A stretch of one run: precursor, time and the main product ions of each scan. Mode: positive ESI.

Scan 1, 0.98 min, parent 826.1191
mass/charge	RA
622.0287	100
205.0963	30
188.0704	25
623.0318	16
206.0976	5
146.0609	4
189.0731	3
624.0319	3
625.0468	2
644.0238	1
474.1336	1

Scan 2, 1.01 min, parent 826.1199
mass/charge	RA
622.0294	100
205.0967	31
188.0716	23
623.0321	16
206.0989	4
189.0735	4
624.0311	2
159.0914	2
146.0598	2
154.0905	1
122.0883	1
644.0177	1
548.5555	1
463.1257	1
689.5455	1

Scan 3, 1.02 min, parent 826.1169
mass/charge	RA
622.0299	100
205.0979	25
188.0711	23
623.0338	15
206.1017	4
644.0092	2
624.0349	2
207.1003	2
203.0532	2
189.0744	2
144.0801	1
626.4799	1

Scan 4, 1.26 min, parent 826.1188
mass/charge	RA
622.0289	100
188.0706	20
205.0974	19
623.0322	15
189.0751	4
206.1002	3
624.0375	2
540.0072	1

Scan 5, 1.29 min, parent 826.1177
mass/charge	RA
622.0291	100
205.0974	26
188.0706	23
623.0322	18
189.0740	4
206.1010	4
624.0330	2
146.0596	2

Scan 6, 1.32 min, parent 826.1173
mass/charge	RA
622.0287	100
205.0973	34
188.0712	25
623.0341	14
206.1007	5
624.0327	3
189.0740	3
540.0093	2
146.0618	1

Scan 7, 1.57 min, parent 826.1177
mass/charge	RA
622.0291	100
205.0974	29
188.0702	23
623.0333	9
206.0976	5
624.0339	4
189.0745	2
146.0607	1
504.4965	1
621.3912	1
747.0146	1
203.1092	1
414.8244	1
626.1048	1
535.2043	1
625.0304	1
648.2799	1
227.0802	1
625.1210	1

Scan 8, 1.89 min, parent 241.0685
mass/charge	RA
98.9762	100
116.9861	18
159.0063	13
112.0925	7
180.9747	7
147.0601	6
158.9518	5
157.0360	4
225.1582	4
111.9776	4
167.9820	4
176.1176	4
182.0777	4
145.1034	4
125.1229	4
176.0674	4
187.0871	3
139.0074	3
163.1107	3
169.0796	3
134.9813	3

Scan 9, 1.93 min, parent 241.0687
mass/charge	RA
98.9758	100
116.9866	12
140.0015	11
158.9965	10
138.9655	8
200.9809	8
183.0066	5
85.0831	4
185.9945	4
99.9806	4
136.0790	4
160.9942	3
120.0115	3
120.9533	3
158.9793	3

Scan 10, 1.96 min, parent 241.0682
mass/charge	RA
98.9765	100
180.9753	14
116.9864	10
140.0043	8
138.9635	5
167.9816	5
121.9978	4
79.0219	4
198.9865	4
148.9515	3
197.0613	3
223.0887	3
119.0441	3
189.1662	3
102.9977	3
95.0598	3
120.9534	3
213.1083	3
140.9575	3

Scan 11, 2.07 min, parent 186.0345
mass/charge	RA
145.0081	100
102.9972	74
121.0077	48
101.0210	23
98.9773	14
134.9848	12
133.0005	11
159.1024	10
164.0195	9
146.0116	8
119.0271	7
136.0111	7
162.0310	7
77.0377	7
96.9833	7
152.8757	7
104.9998	7
122.0100	6
116.9663	6
144.0792	6
163.0204	6

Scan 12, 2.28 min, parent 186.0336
mass/charge	RA
102.9980	100
145.0080	56
121.0079	42
163.0185	25
101.0190	20
104.0025	16
133.0000	14
60.9895	9
151.9814	7
140.0542	7
146.0606	6
146.0152	6
113.0028	5
162.0931	5
139.0465	5
119.9665	5
128.0437	5
167.1081	5
126.0280	5
102.9673	5
77.0405	4
104.9931	4

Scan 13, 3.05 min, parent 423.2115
mass/charge	RA
205.1307	100
241.0680	43
178.1210	11
159.0661	6
181.0464	6
206.1352	5
242.0712	5
223.1357	3
224.1374	3
188.0706	3
167.1446	3
159.0268	2
263.0966	2
163.0786	2
296.1064	2
253.0741	2
358.9877	2
212.1625	2
120.0804	2
198.0903	2
217.1030	2
262.1169	2
303.9789	2
203.0689	2
263.0454	2
129.0737	2
325.2259	2
138.1329	2
225.0355	2
134.9757	2
346.1472	2
372.9341	2
84.0451	2
110.0699	2
121.0656	2
127.0906	2

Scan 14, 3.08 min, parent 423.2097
mass/charge	RA
205.1306	100
241.0692	28
178.1192	16
206.1353	8
181.0490	7
223.1437	4
242.0714	3
133.0490	3
188.0711	3
103.0552	2
137.1020	2
160.0709	2
310.1085	2
131.9893	2
259.1761	2
359.1844	2
301.1010	2
315.1438	2
107.0112	2
406.6850	2
142.0850	2
132.0794	2
164.0692	1
179.1242	1
233.0667	1
163.0644	1
354.1569	1
159.9671	1
166.9776	1
188.9845	1
280.0573	1
376.1729	1
215.8960	1
341.2322	1
356.1681	1
339.1940	1

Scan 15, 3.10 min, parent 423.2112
mass/charge	RA
205.1310	100
241.0689	31
206.1348	18
178.1202	16
181.0461	9
242.0713	4
182.0531	3
188.0696	3
205.1040	3
341.2363	2
394.2161	2
196.1309	2
201.1198	2
259.1382	2
300.0529	2
159.0667	2
120.0805	2
356.2014	2
118.0755	2
196.0856	2
198.1371	2
159.0886	2
189.0730	2
226.1181	2
245.1062	2
222.9170	1
311.1713	1
377.1613	1
136.0625	1
147.0575	1
255.1047	1
196.0398	1
213.1270	1
220.0218	1
289.0515	1
376.1487	1

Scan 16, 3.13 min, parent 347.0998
mass/charge	RA
159.0658	100
317.0548	12
257.0327	10
160.0677	9
120.0804	5
128.0695	4
275.0510	4
100.0427	4
89.0594	3
223.1581	3
223.0877	3
122.0812	3
95.0611	3
155.9900	3
158.9971	3
215.0781	3
313.1212	3
211.1295	3
216.0765	3
238.0857	3
146.0550	2
238.0616	2
91.0539	2
158.1785	2
180.0333	2
98.9777	2
202.0701	2
300.0890	2
121.0832	2
166.0680	2
88.0414	2
150.9351	2
152.1079	2
201.0348	2
256.0962	2
158.0220	2

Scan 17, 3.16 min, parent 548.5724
mass/charge	RA
159.0657	100
317.0555	8
275.0411	7
161.0722	6
368.1218	6
402.1560	5
155.0823	5
358.6834	5
366.1341	5
258.1154	5
308.2013	5
438.2422	4
293.1988	4
473.9278	4
159.0269	4
238.0661	4
518.0162	4
272.1231	4
515.1214	4
140.0691	4
257.0345	4
323.2133	4
229.1586	4
388.6878	4
98.9734	4
346.1736	4
366.0412	4
529.8828	4
307.1496	3
336.0753	3
344.6725	3
400.9622	3
462.2213	3
283.0895	3
368.0829	3
384.2153	3

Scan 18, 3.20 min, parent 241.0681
mass/charge	RA
98.9762	100
72.0831	21
159.0677	11
116.9856	9
134.9941	5
159.0003	5
105.1288	3
142.0005	3
75.0445	3
177.0065	3
179.0018	3
144.9555	2
95.0627	2
146.0949	2
196.9622	2
239.1071	2
156.1376	2
93.0718	2
172.0650	2

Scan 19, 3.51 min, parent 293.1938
mass/charge	RA
194.0841	100
212.0956	89
72.0821	57
230.1065	37
248.1077	21
213.1044	18
139.0450	13
153.0577	12
239.1048	11
157.0548	10
140.0417	10
157.1446	7
207.0898	7
257.1134	7
111.0099	6
161.0465	5
171.0723	5
84.0824	5
175.1130	5
202.1213	5
275.6924	4
145.0197	4
115.0080	4
265.1617	4
139.1095	4
193.1274	4
140.9985	4
178.0555	4
184.1164	4
98.0496	4
99.9860	4
105.0350	4
106.9801	4
140.0802	4
195.0907	4
138.1288	4

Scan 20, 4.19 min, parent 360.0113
mass/charge	RA
268.0968	100
256.9655	17
269.1017	17
98.9776	12
159.0250	7
177.0526	6
79.0205	6
121.0863	6
274.9771	6
198.9863	6
156.1510	5
213.1059	5
240.9140	5
250.2144	5
160.0726	5
200.1317	5
248.0278	5
157.0160	5
161.1340	5
130.0646	4
159.0943	4
178.9871	4
205.0457	4
281.1197	4

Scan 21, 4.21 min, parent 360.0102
mass/charge	RA
268.0959	100
269.0989	14
212.1089	13
256.9656	12
184.0732	8
260.0739	8
274.9752	8
197.9729	6
98.9780	5
198.0968	5
269.1651	5
241.9533	5
152.9512	5
173.0907	5
183.0327	5
123.0434	5
216.9497	5
262.0915	5
289.1258	5
167.1036	5
241.8731	5
135.0135	5
235.0898	5
242.0101	5
116.9902	4
243.0472	4
126.0775	4
241.1099	4
202.9773	4
140.8959	4

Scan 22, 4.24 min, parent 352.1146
mass/charge	RA
352.1158	100
185.0828	12
228.1038	11
184.0725	10
238.1036	8
198.9240	8
315.1522	8
320.0873	7
290.9408	7
311.1054	6
326.0924	6
179.1095	6
194.0193	6
334.1098	6
350.2388	6
142.9550	6
200.1094	6
140.0037	6
233.1912	6
252.9763	6
253.9186	6
211.0613	5
236.9087	5

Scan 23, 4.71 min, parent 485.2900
mass/charge	RA
412.2861	100
337.2525	43
470.2918	24
319.2445	23
413.2871	19
227.1410	18
209.1326	17
430.2973	16
338.2572	16
158.0815	15
225.1674	9
159.1151	8
474.2656	7
320.2418	7
199.1483	7
237.1634	7
213.1621	6
228.1466	6
147.1194	6
468.2466	6
189.1622	6
211.1489	5
414.2920	5
456.2541	5
227.1767	5
431.3005	5
107.0866	5
183.1192	5
145.1003	5
295.2058	5
255.1801	5
161.1338	5
355.2601	5
229.1596	4
210.1391	4
225.1128	4

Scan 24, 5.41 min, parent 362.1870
mass/charge	RA
362.1856	100
243.1121	38
241.0968	25
213.1023	17
255.1127	15
215.1183	14
214.0873	13
212.1048	10
121.0880	9
120.0820	8
244.1156	7
242.0987	7
229.1095	7
269.1264	6
185.1065	5
198.0857	4
216.1018	4
245.1234	4
162.0949	3
187.1232	3
345.1653	3
110.0746	3
158.0952	3
184.0762	3
316.1824	2
228.1019	2
122.0957	2
161.0824	2
171.0647	2
99.9919	2
184.9221	2
258.1461	2
334.1904	2
240.0929	2
261.0849	2
133.0909	2

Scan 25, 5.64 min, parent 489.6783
mass/charge	RA
333.1130	100
342.1178	92
328.1024	36
268.0964	31
319.0962	27
489.6782	17
334.1169	13
305.0805	11
343.1239	11
184.0723	10
280.0641	10
370.1010	9
314.0879	7
388.1075	7
269.1012	7
412.1092	4
315.0854	3
344.1129	3
389.1083	3
292.0920	2
363.9392	2
342.0683	2
360.0840	2
430.1191	2
86.0971	2
343.0691	2
299.0898	2
384.0754	2
413.1119	2
304.8383	2
316.0829	2
298.0760	2
327.1389	2
336.1179	2
305.2041	2
206.0678	2

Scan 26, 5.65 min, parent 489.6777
mass/charge	RA
333.1121	100
342.1173	71
319.0978	30
268.0971	27
328.1030	24
305.0830	18
334.1167	16
489.6807	11
343.1228	8
314.0858	7
269.1007	6
370.0979	6
280.0670	6
316.0847	5
298.0733	5
412.1056	4
335.1131	3
184.0701	3
320.0960	3
344.1170	3
413.1143	2
388.1082	2
306.0842	2
342.0654	2
333.2915	2
333.0815	2
329.1085	2
336.1174	2
279.7455	1
266.2643	1
316.1336	1
371.0945	1
292.0913	1
333.7956	1
394.1028	1
106.0635	1

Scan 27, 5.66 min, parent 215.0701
mass/charge	RA
184.1130	100
212.1050	55
142.9536	41
100.9424	25
132.9574	18
146.0754	18
133.9303	17
114.9520	16
117.0749	16
70.9572	13
135.9339	13
73.0650	12
90.9032	12
90.9499	12
136.9360	11
164.0365	11
185.1172	11
82.9819	10
111.9842	10
161.0959	10
171.0316	10
195.0486	10
142.0171	9

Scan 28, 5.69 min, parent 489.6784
mass/charge	RA
333.1126	100
342.1180	68
328.1017	48
319.0962	44
268.0964	29
314.0853	22
489.6783	16
305.0792	16
370.0965	10
334.1173	8
269.0990	8
298.0774	8
412.1094	7
306.0830	6
184.0737	6
333.2964	6
329.1082	6
336.1158	5
343.1203	5
430.1152	4
316.0858	4
281.0686	3
274.0789	3
324.0561	3
320.1032	3
292.0892	3
305.1349	3
242.1184	3
384.0833	2
318.0959	2
429.2166	2
233.0326	2
249.1492	2
241.1094	2
123.1197	2
285.9008	2

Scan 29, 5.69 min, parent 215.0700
mass/charge	RA
132.9577	100
184.1141	85
212.1058	76
140.0968	55
160.1104	50
173.0904	45
126.9697	44
122.9349	42
113.0995	41
179.0376	41
145.0783	40
95.0625	37
133.9293	36
157.0633	36
188.1084	35
131.0844	34
141.9722	33
116.9268	32

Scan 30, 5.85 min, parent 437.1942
mass/charge	RA
437.1938	100
184.0737	15
86.0979	4
181.0798	3
394.3347	3
124.9995	3
413.2329	3
185.0785	3
219.0228	2
336.1931	2
182.0922	2
162.1366	2
334.1426	2
378.2356	2
156.1768	2
334.2689	2
225.0632	2
305.0251	2
279.1584	2
136.0861	2
435.3102	2
160.0865	2
181.1734	2
341.8309	2
289.0103	2
410.2354	2
238.9654	2
160.8843	2
323.0824	2
390.3182	2
287.0412	2
426.0899	2
149.0954	2
209.0800	2
147.9675	1
200.1292	1

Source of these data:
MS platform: impact
Preparation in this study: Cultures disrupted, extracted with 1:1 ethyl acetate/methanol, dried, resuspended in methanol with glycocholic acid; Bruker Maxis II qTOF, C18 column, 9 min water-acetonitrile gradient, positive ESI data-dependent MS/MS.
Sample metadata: time: 72 h; setting: static 24-well plate, 37 C; medium: Romling artificial sputum medium; run type: medium control
Dataset: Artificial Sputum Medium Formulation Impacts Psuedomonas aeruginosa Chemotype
